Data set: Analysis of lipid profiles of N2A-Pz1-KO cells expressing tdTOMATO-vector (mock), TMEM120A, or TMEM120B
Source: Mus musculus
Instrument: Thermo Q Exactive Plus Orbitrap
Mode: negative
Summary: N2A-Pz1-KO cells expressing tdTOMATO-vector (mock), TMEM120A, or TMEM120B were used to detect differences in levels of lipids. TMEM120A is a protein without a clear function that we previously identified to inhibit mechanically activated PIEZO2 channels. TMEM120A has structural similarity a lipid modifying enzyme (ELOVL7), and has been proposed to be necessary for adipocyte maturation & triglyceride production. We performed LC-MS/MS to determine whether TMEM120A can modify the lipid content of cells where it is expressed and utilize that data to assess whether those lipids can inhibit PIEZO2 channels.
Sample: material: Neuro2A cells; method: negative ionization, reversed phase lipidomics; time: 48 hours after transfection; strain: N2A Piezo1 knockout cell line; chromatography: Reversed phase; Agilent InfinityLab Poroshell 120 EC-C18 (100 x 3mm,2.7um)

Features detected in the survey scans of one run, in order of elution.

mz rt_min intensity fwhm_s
956.662 14.48 7.0e5 13
799.608 14.51 7.4e5 14
627.521 14.53 3.3e6 11
859.695 14.53 9.8e5 14
678.606 14.54 2.7e6 11
713.595 14.54 8.3e5 13
681.580 14.54 7.4e5 11
704.621 14.56 3.4e6 11
798.604 14.56 1.3e6 14
479.483 14.56 8.2e5 13
653.536 14.57 8.8e6 11
727.574 14.57 9.3e5 15
491.483 14.57 8.1e5 14
697.544 14.57 8.1e5 11
629.492 14.57 6.4e5 11
493.499 14.58 1.6e6 14
732.593 14.61 6.9e5 13
926.688 14.61 6.2e5 15
679.554 14.63 6.6e6 13
703.553 14.63 6.6e6 11
860.679 14.63 5.3e6 13
835.665 14.63 1.9e6 13
409.405 14.63 6.5e5 12
870.707 14.64 2.0e6 11
651.605 14.64 6.2e5 13
873.710 14.68 7.3e6 14
758.610 14.68 4.8e6 13
1027.604 14.68 1.3e6 12
871.711 14.68 9.4e5 11
598.553 14.68 7.7e5 11
729.568 14.68 6.2e5 13
784.625 14.70 9.4e5 14
692.621 14.70 7.2e5 15
877.675 14.70 6.6e5 13
595.578 14.71 1.1e7 12
529.462 14.75 1.2e7 12
680.622 14.75 6.0e6 10
597.585 14.75 9.6e5 12
656.575 14.75 8.1e5 9
886.694 14.75 6.5e5 14
